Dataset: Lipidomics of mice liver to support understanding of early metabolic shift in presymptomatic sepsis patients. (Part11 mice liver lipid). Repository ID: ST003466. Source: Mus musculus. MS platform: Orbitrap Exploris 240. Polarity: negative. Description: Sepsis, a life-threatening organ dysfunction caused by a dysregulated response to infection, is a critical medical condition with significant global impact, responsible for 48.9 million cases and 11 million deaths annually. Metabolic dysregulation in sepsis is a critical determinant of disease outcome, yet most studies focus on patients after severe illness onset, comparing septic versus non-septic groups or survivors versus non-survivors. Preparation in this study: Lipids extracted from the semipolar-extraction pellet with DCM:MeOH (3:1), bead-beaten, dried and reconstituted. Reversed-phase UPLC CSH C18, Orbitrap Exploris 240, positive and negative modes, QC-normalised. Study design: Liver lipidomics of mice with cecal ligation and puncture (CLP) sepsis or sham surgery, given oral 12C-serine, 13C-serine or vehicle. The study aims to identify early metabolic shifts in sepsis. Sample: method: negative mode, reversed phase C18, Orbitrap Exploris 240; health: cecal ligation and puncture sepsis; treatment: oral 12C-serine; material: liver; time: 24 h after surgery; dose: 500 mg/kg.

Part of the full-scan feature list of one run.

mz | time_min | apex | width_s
608.331 | 10.92 | 7.4e4 | 31
986.478 | 10.92 | 7.2e4 | 11
884.468 | 10.92 | 6.9e4 | 11
203.082 | 10.92 | 6.0e4 | 13
225.002 | 10.92 | 5.6e4 | 16
952.453 | 10.92 | 5.2e4 | 11
543.224 | 10.93 | 8.0e4 | 14
992.580 | 10.93 | 7.2e4 | 15
914.564 | 10.93 | 5.0e4 | 12
252.997 | 10.94 | 2.0e5 | 25
271.007 | 10.94 | 1.4e5 | 38
1200.398 | 10.94 | 6.3e4 | 13
306.937 | 10.95 | 1.3e5 | 17
836.541 | 10.95 | 1.1e5 | 13
898.511 | 10.96 | 5.6e4 | 13
818.532 | 10.96 | 5.3e4 | 9
751.547 | 10.98 | 2.2e5 | 11
223.840 | 10.99 | 6.3e4 | 55
882.619 | 11.00 | 6.4e4 | 24
257.819 | 11.01 | 1.4e5 | 154
837.544 | 11.01 | 6.0e4 | 11
249.978 | 11.03 | 2.7e5 | 3
235.926 | 11.03 | 2.4e5 | 4
261.892 | 11.03 | 1.5e5 | 42
209.834 | 11.03 | 1.4e5 | 35
200.859 | 11.03 | 1.2e5 | 3
228.846 | 11.03 | 9.0e4 | 60
220.814 | 11.03 | 8.3e4 | 52
218.817 | 11.03 | 8.1e4 | 52
225.798 | 11.03 | 6.8e4 | 5
244.895 | 11.03 | 6.0e4 | 88
352.854 | 11.03 | 5.8e4 | 8
259.816 | 11.03 | 5.4e4 | 132
227.796 | 11.03 | 5.4e4 | 7
227.894 | 11.03 | 4.9e4 | 7
790.596 | 11.05 | 1.7e5 | 18
664.309 | 11.09 | 5.5e4 | 10
804.553 | 11.17 | 1.6e5 | 12
868.606 | 11.19 | 1.6e5 | 12
844.607 | 11.19 | 1.6e5 | 19
